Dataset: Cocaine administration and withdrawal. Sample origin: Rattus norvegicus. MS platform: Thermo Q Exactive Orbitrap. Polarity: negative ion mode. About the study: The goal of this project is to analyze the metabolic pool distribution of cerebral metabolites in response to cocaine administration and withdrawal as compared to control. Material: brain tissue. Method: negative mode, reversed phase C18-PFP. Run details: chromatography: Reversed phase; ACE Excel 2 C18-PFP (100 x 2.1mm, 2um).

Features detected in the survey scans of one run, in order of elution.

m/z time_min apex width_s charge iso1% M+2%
619.2 1.90 6.3e3 4 - - -
240.1 1.91 1.7e4 2 - - -
413.1 1.91 1.2e4 2 - - -
360.2 1.91 1.1e4 2 - - -
235.1 1.91 9.9e3 2 - - -
337.1 1.91 8.8e3 4 - - -
524.2 1.91 8.0e3 2 - - -
298.2 1.91 7.3e3 2 - - -
523.2 1.91 7.1e3 4 - - -
476.3 1.91 6.8e3 2 - - -
377.1 1.91 6.4e3 3 - - -
311.1 1.91 5.9e3 3 - - -
228.1 1.91 5.7e3 4 - - -
415.2 1.91 5.5e3 4 - - -
517.3 1.92 1.8e4 3 - - -
210.1 1.92 1.7e4 2 1 15 -
314.2 1.92 1.5e4 2 - - -
308.1 1.92 1.3e4 2 1 34 -
691.2 1.92 1.2e4 2 1 50 -
192.1 1.92 8.8e3 4 - - -
254.1 1.92 7.8e3 2 - - -
375.2 1.92 7.7e3 2 1 38 -
312.2 1.92 7.2e3 3 - - -
167.1 1.92 7.2e3 2 - - -
647.2 1.92 7.1e3 4 1 47 -
474.1 1.92 6.5e3 2 - - -
736.0 1.92 6.0e3 4 - - -
572.2 1.92 5.7e3 2 - - -
506.1 1.92 5.7e3 3 - - -
449.2 1.92 5.5e3 3 - - -
322.1 1.93 3.6e4 2 - - -
516.2 1.93 2.9e4 2 - - -
147.0 1.93 2.5e4 2 - - -
351.1 1.93 1.9e4 2 - - -
536.1 1.93 1.1e4 2 1 48 -
259.1 1.93 1.1e4 4 - - -
328.2 1.93 1.1e4 3 - - -
326.1 1.93 1.0e4 2 - - -
518.3 1.93 1.0e4 2 - - -
556.2 1.93 8.1e3 4 - - -
473.2 1.93 7.0e3 4 - - -
201.1 1.93 7.0e3 3 - - -
372.1 1.93 6.8e3 3 - - -
649.2 1.93 6.7e3 4 - - -
704.1 1.93 5.9e3 3 - - -
721.3 1.93 5.8e3 2 1 74 -
884.3 1.93 5.6e3 6 - - -
293.2 1.93 2.1e4 2 - - -
563.2 1.93 1.3e4 2 1 43 30
335.2 1.93 1.1e4 2 - - -
605.2 1.93 7.4e3 3 - - -
908.9 1.93 6.7e3 2 - - -
205.1 1.93 6.4e3 4 - - -
448.3 1.93 6.3e3 2 - - -
406.2 1.94 5.7e3 4 - - -
971.3 1.94 5.6e3 6 - - -
675.2 1.95 7.8e3 3 1 54 -
358.1 1.96 3.4e4 2 - - -
222.0 1.96 2.7e4 2 1 18 -
861.9 1.96 1.5e4 2 1 46 -
178.1 1.96 1.3e4 2 - - -
489.2 1.96 1.4e4 3 1 32 -
430.2 1.96 1.1e4 2 - - -
295.1 1.96 6.5e3 2 - - -
431.1 1.96 5.6e3 3 - - -
304.1 1.97 2.7e4 2 1 16 -
533.1 1.97 2.1e4 2 1 31 -
541.3 1.97 1.2e4 2 - - -
306.1 1.97 1.1e4 2 1 26 -
555.2 1.97 7.7e3 2 - - -
350.1 1.97 6.7e3 2 - - -
278.2 1.97 6.6e3 3 - - -
525.3 1.97 6.3e3 7 - - -
545.1 1.97 5.9e3 7 - - -
300.2 1.98 1.0e4 2 - - -
823.2 1.98 6.6e3 3 1 43 -
410.2 1.99 8.1e3 2 - - -
283.2 1.99 6.9e3 2 - - -
194.1 2.00 2.2e4 2 - - -
680.3 2.00 2.0e4 4 1 42 -
477.2 2.00 5.9e3 2 1 51 -
651.3 2.00 5.8e3 2 - - -
251.1 2.00 2.2e4 2 1 13 -
592.1 2.00 1.6e4 2 - - -
695.1 2.00 9.9e3 2 1 22 -
725.2 2.00 6.6e3 4 - - -
199.1 2.01 8.5e3 10 - - -
331.1 2.01 8.0e3 2 - - -
729.1 2.01 6.8e3 6 - - -
694.3 2.01 6.0e3 4 - - -
178.1 2.02 1.6e4 2 - - -
590.3 2.02 1.1e4 2 1 55 -
313.1 2.03 2.1e4 2 - - -
810.2 2.03 2.7e4 2 1 40 18
438.1 2.03 7.9e3 3 - - -
430.3 2.04 1.4e4 2 - - -
179.1 2.04 7.6e3 3 - - -
135.0 2.04 6.8e3 3 - - -
493.3 2.04 5.9e3 3 - - -
406.3 2.04 5.7e3 2 - - -
777.1 2.05 3.7e4 2 1 42 18
754.1 2.05 2.7e4 2 1 36 10
411.1 2.05 1.9e4 2 - - -
692.1 2.05 1.3e4 2 - - -
930.1 2.05 1.0e4 2 - - -
616.2 2.05 9.4e3 2 - - -
429.3 2.05 7.0e3 4 - - -
182.1 2.06 1.9e4 2 - - -
540.2 2.06 1.6e4 2 1 40 25
728.6 2.06 9.7e3 3 - - -
776.4 2.06 8.8e3 2 - - -
138.0 2.06 6.5e3 3 - - -
948.1 2.06 5.8e3 2 - - -
129.0 2.07 7.8e3 3 - - -
740.1 2.07 6.2e3 1 - - -
549.1 2.07 2.0e4 2 1 34 -
680.3 2.07 1.7e4 2 1 46 -
455.3 2.07 1.1e4 2 - - -
420.2 2.07 7.0e3 2 - - -
267.2 2.08 1.2e4 2 - - -
221.1 2.08 9.5e3 2 - - -
220.2 2.08 9.0e3 2 - - -
201.1 2.08 8.1e3 2 - - -
446.2 2.08 6.4e3 2 - - -
434.2 2.08 6.3e3 2 - - -
675.2 2.09 1.8e4 3 1 36 -
514.3 2.09 1.3e4 3 - - -
424.1 2.09 7.1e3 3 - - -
737.7 2.09 6.4e3 2 - - -
886.2 2.09 5.7e3 2 1 64 -
376.8 2.10 3.5e4 2 - - -
864.0 2.10 2.3e4 2 1 68 -
236.1 2.10 1.9e4 3 1 26 -
537.2 2.10 1.8e4 4 1 51 -
399.1 2.10 1.7e4 2 1 29 -
726.0 2.10 1.1e4 2 - - -
677.2 2.10 1.1e4 4 - - -
164.1 2.10 1.1e4 3 - - -
652.3 2.10 8.5e3 3 - - -
376.2 2.10 7.0e3 2 - - -
363.2 2.10 3.0e4 2 1 18 -
212.0 2.10 2.1e4 2 - - -
260.1 2.10 1.5e4 2 - - -
539.1 2.10 1.1e4 2 - - -
545.0 2.12 3.4e4 2 1 32 -
576.2 2.12 3.2e4 2 1 28 -
288.2 2.12 1.4e4 3 1 19 -
518.3 2.13 3.7e4 2 - - -
598.0 2.13 3.6e4 3 1 44 -
875.0 2.13 3.5e4 2 1 35 19
944.9 2.13 2.2e4 2 - - -
734.9 2.13 2.0e4 1 1 31 -
454.2 2.13 1.8e4 2 - - -
587.2 2.13 1.7e4 3 1 61 -
557.7 2.13 1.4e4 4 - - -
737.3 2.13 1.1e4 2 1 61 -
589.2 2.13 6.6e3 5 - - -
616.1 2.13 5.7e3 1 - - -
797.0 2.13 2.2e4 3 1 57 24
241.2 2.13 2.1e4 2 - - -
378.2 2.13 1.4e4 2 1 23 -
810.6 2.13 1.3e4 1 - - -
392.1 2.13 1.2e4 2 1 33 -
795.1 2.13 1.2e4 3 - - -
812.0 2.13 1.1e4 2 1 39 -
666.0 2.13 9.4e3 2 - - -
717.0 2.13 6.5e3 2 - - -
967.2 2.13 6.4e3 2 - - -
270.2 2.13 5.8e3 3 - - -
772.9 2.14 3.3e4 2 1 43 -
751.9 2.14 3.2e4 2 - - -
796.0 2.14 2.5e4 4 - - -
727.0 2.14 2.4e4 3 1 48 -
921.5 2.14 1.3e4 1 - - -
394.2 2.14 1.0e4 2 - - -
772.1 2.14 9.8e3 2 - - -
336.2 2.14 8.8e3 3 - - -
297.2 2.14 8.8e3 2 - - -
792.2 2.14 6.9e3 2 - - -
754.0 2.14 6.7e3 2 - - -
475.2 2.14 5.9e3 10 - - -
471.2 2.14 5.9e3 6 - - -
760.2 2.14 5.7e3 2 - - -
748.1 2.14 5.6e3 5 - - -
558.0 2.14 5.5e3 4 - - -
668.1 2.14 5.5e3 2 - - -
439.3 2.15 3.6e4 2 1 36 -
647.3 2.15 2.7e4 2 - - -
859.3 2.15 2.6e4 4 - - -
438.2 2.15 1.9e4 2 - - -
650.4 2.15 1.7e4 3 - - -
858.4 2.15 1.3e4 2 - - -
231.2 2.15 1.1e4 2 - - -
596.3 2.15 1.0e4 2 - - -
463.1 2.15 9.0e3 4 - - -
603.1 2.15 8.9e3 3 - - -
254.0 2.15 8.6e3 3 - - -
670.2 2.15 7.3e3 2 - - -
657.9 2.15 6.9e3 2 - - -
953.3 2.15 6.6e3 5 - - -
345.1 2.15 5.7e3 4 - - -
388.2 2.15 5.7e3 3 - - -
474.3 2.15 5.6e3 5 - - -
573.1 2.15 3.6e4 2 - - -
731.3 2.15 2.5e4 2 - - -
253.1 2.15 2.4e4 2 - - -
732.4 2.15 2.0e4 2 - - -
562.0 2.15 1.9e4 2 - - -
275.2 2.15 1.6e4 2 - - -
762.9 2.15 8.8e3 2 - - -
691.9 2.15 7.8e3 4 - - -
597.1 2.15 7.7e3 4 - - -
874.2 2.15 7.6e3 2 - - -
642.3 2.15 7.5e3 3 - - -
335.1 2.15 7.4e3 2 - - -
761.1 2.15 7.0e3 3 - - -
788.2 2.15 6.8e3 1 - - -
667.1 2.15 6.7e3 2 - - -
689.1 2.15 6.6e3 4 - - -
315.1 2.15 6.2e3 4 - - -
376.3 2.15 6.2e3 3 - - -
600.1 2.15 6.1e3 3 - - -
306.2 2.15 5.9e3 4 - - -
151.1 2.15 5.7e3 3 - - -
434.2 2.16 3.3e4 2 1 32 17
549.2 2.16 2.7e4 2 1 41 -
705.9 2.16 2.1e4 4 1 28 21
559.2 2.16 1.8e4 2 - - -
637.4 2.16 1.2e4 3 - - -
316.2 2.16 1.2e4 3 1 24 -
519.3 2.16 1.0e4 3 - - -
433.3 2.16 8.9e3 2 - - -
614.2 2.16 8.3e3 2 - - -
500.3 2.16 7.9e3 2 - - -
473.2 2.16 7.8e3 5 - - -
658.7 2.16 7.6e3 4 - - -
761.9 2.16 7.2e3 5 - - -
520.2 2.16 6.9e3 6 - - -
718.4 2.16 6.6e3 6 - - -
496.2 2.16 6.4e3 3 - - -
671.2 2.16 6.3e3 5 - - -
872.4 2.16 6.2e3 2 - - -
657.2 2.16 5.6e3 5 - - -
340.1 2.17 2.0e4 2 1 32 -
349.2 2.17 1.7e4 4 - - -
568.1 2.17 1.4e4 4 - - -
844.2 2.17 1.3e4 3 1 71 -
864.3 2.17 1.0e4 3 - - -
865.3 2.17 1.0e4 2 - - -
312.2 2.17 8.5e3 3 - - -
721.4 2.17 8.0e3 4 - - -
530.1 2.17 7.7e3 3 - - -
883.2 2.17 7.4e3 5 1 90 -
583.2 2.17 6.6e3 3 - - -
287.1 2.17 6.3e3 3 - - -
158.1 2.17 5.5e3 3 - - -
178.1 2.17 2.4e4 2 1 17 7
630.8 2.17 1.6e4 2 - - -
301.2 2.17 1.5e4 3 - - -
860.2 2.17 1.3e4 2 1 55 -
339.3 2.17 1.3e4 3 - - -
314.2 2.17 1.3e4 2 - - -
863.6 2.17 1.1e4 2 - - -
595.3 2.17 9.2e3 2 - - -
646.4 2.17 8.2e3 3 - - -
868.2 2.17 8.0e3 3 - - -
548.3 2.17 8.0e3 2 - - -
467.2 2.17 8.0e3 3 - - -
374.3 2.17 7.6e3 4 - - -
827.8 2.17 7.1e3 2 - - -
372.2 2.17 6.6e3 6 - - -
800.3 2.17 5.9e3 5 - - -
510.4 2.17 5.8e3 2 - - -
629.2 2.17 5.5e3 4 - - -
552.2 2.18 2.9e4 2 1 25 19
172.2 2.18 1.4e4 2 - - -
655.3 2.18 1.4e4 3 1 36 -
672.1 2.18 9.6e3 4 1 64 -
324.2 2.18 9.6e3 2 - - -
505.1 2.18 9.6e3 2 - - -
501.5 2.18 8.7e3 2 - - -
538.1 2.18 8.0e3 3 - - -
527.1 2.18 7.5e3 3 - - -
630.0 2.18 7.5e3 3 - - -
529.2 2.18 7.5e3 2 - - -
350.3 2.18 7.3e3 3 - - -
669.1 2.18 6.9e3 5 - - -
162.1 2.18 6.9e3 3 - - -
533.6 2.18 6.5e3 4 - - -
302.2 2.18 6.4e3 3 - - -
875.2 2.18 6.2e3 2 - - -
651.1 2.18 6.2e3 4 - - -
582.2 2.18 6.1e3 5 - - -
386.3 2.18 6.0e3 5 - - -
525.2 2.18 5.8e3 3 - - -
939.0 2.18 5.8e3 2 1 51 -
869.6 2.18 5.8e3 3 1 51 -
97.0 2.18 5.7e3 6 - - -
325.2 2.18 5.6e3 4 - - -
258.0 2.19 2.2e4 2 1 18 -
330.2 2.19 1.1e4 3 1 35 -
281.2 2.19 7.3e3 5 - - -
866.3 2.19 6.7e3 4 1 73 -
486.4 2.19 6.0e3 2 - - -
260.1 2.20 2.1e4 2 1 22 -
420.2 2.20 1.4e4 3 1 40 -
458.2 2.20 1.4e4 3 - - -
926.4 2.20 1.3e4 2 1 41 -
830.7 2.21 5.9e3 6 - - -
654.1 2.22 1.1e4 2 - - -
297.1 2.22 9.8e3 2 - - -
378.2 2.22 9.1e3 2 - - -
714.0 2.22 7.1e3 2 1 63 -
218.1 2.22 6.3e3 3 - - -
227.2 2.23 7.9e3 2 - - -
584.0 2.23 7.7e3 3 - - -
235.2 2.23 7.6e3 2 - - -
735.1 2.23 5.8e3 2 - - -
461.2 2.23 5.7e3 4 - - -
396.2 2.24 7.5e3 8 - - -
414.2 2.24 7.7e3 3 - - -
608.0 2.25 1.8e4 2 1 33 -
367.1 2.25 1.2e4 2 1 21 26
606.0 2.25 7.7e3 2 - - -
172.1 2.26 2.6e4 2 1 17 -
271.1 2.26 1.2e4 2 - - -
521.2 2.26 1.2e4 2 1 25 -
783.2 2.26 1.0e4 2 - - -
176.1 2.27 2.3e4 2 1 13 -
192.0 2.27 2.0e4 2 - - -
282.2 2.27 1.6e4 2 - - -
455.2 2.27 1.0e4 2 - - -
352.2 2.27 7.0e3 2 - - -
641.1 2.27 6.9e3 2 - - -
333.1 2.27 5.6e3 2 - - -
411.3 2.27 5.5e3 3 - - -
283.3 2.27 8.1e3 8 - - -
423.2 2.28 3.0e4 2 1 23 13
784.2 2.28 2.2e4 2 1 30 -
450.2 2.28 1.4e4 4 - - -
701.3 2.28 8.5e3 4 1 66 28
862.5 2.29 1.2e4 3 - - -
384.2 2.29 1.0e4 2 - - -
580.2 2.29 7.2e3 3 - - -
269.2 2.29 5.8e3 2 - - -
550.3 2.31 7.4e3 3 1 48 -
416.1 2.31 1.2e4 2 - - -
417.2 2.31 1.1e4 2 - - -
299.1 2.31 7.6e3 2 - - -
506.2 2.31 6.6e3 3 - - -
358.0 2.32 1.7e4 2 - - -
244.1 2.32 7.9e3 4 - - -
398.2 2.32 7.3e3 2 - - -
717.0 2.32 6.3e3 2 1 50 -
529.2 2.32 5.8e3 1 - - -
537.3 2.32 5.7e3 3 - - -
258.1 2.33 3.6e4 2 1 13 -
616.9 2.33 9.7e3 2 1 52 -
253.2 2.33 9.3e3 6 - - -
233.1 2.33 8.4e3 2 - - -
376.2 2.33 7.4e3 3 - - -
221.1 2.34 8.8e3 2 - - -
393.2 2.34 5.9e3 3 - - -
715.1 2.34 5.9e3 3 - - -
373.2 2.35 1.1e4 4 1 30 25
121.9 2.36 3.7e4 2 1 9 -
248.0 2.36 2.2e4 2 1 23 -
801.5 2.37 1.1e4 2 - - -
308.1 2.37 9.3e3 1 1 28 -
330.2 2.37 8.9e3 2 1 25 -
492.2 2.38 1.1e4 3 - - -
468.1 2.38 6.9e3 2 - - -
272.1 2.38 6.8e3 2 - - -
310.2 2.38 5.9e3 2 - - -
394.2 2.38 5.8e3 5 - - -
389.1 2.38 2.7e4 2 1 22 15
325.1 2.38 1.2e4 1 - - -
383.2 2.38 9.3e3 3 1 28 -
326.1 2.39 1.7e4 4 - - -
466.2 2.39 1.3e4 2 1 30 -
465.1 2.39 6.7e3 2 - - -
802.1 2.39 6.6e3 7 - - -
328.2 2.39 5.8e3 6 - - -
458.2 2.40 1.1e4 2 1 33 -
729.1 2.40 7.4e3 3 1 57 -
413.2 2.40 5.5e3 6 - - -
572.1 2.41 1.0e4 3 - - -
370.2 2.41 7.8e3 2 - - -
463.2 2.41 7.7e3 3 1 34 -
260.1 2.42 2.2e4 2 - - -
851.6 2.42 1.4e4 3 - - -
850.9 2.42 9.7e3 2 - - -
583.1 2.42 8.0e3 2 1 46 -
192.1 2.43 3.5e4 2 1 14 -
314.2 2.43 1.1e4 2 1 31 -
288.2 2.43 1.0e4 2 - - -
165.0 2.43 8.0e3 4 - - -
792.6 2.43 7.4e3 4 - - -
919.7 2.43 6.4e3 2 - - -
456.0 2.43 5.8e3 2 - - -
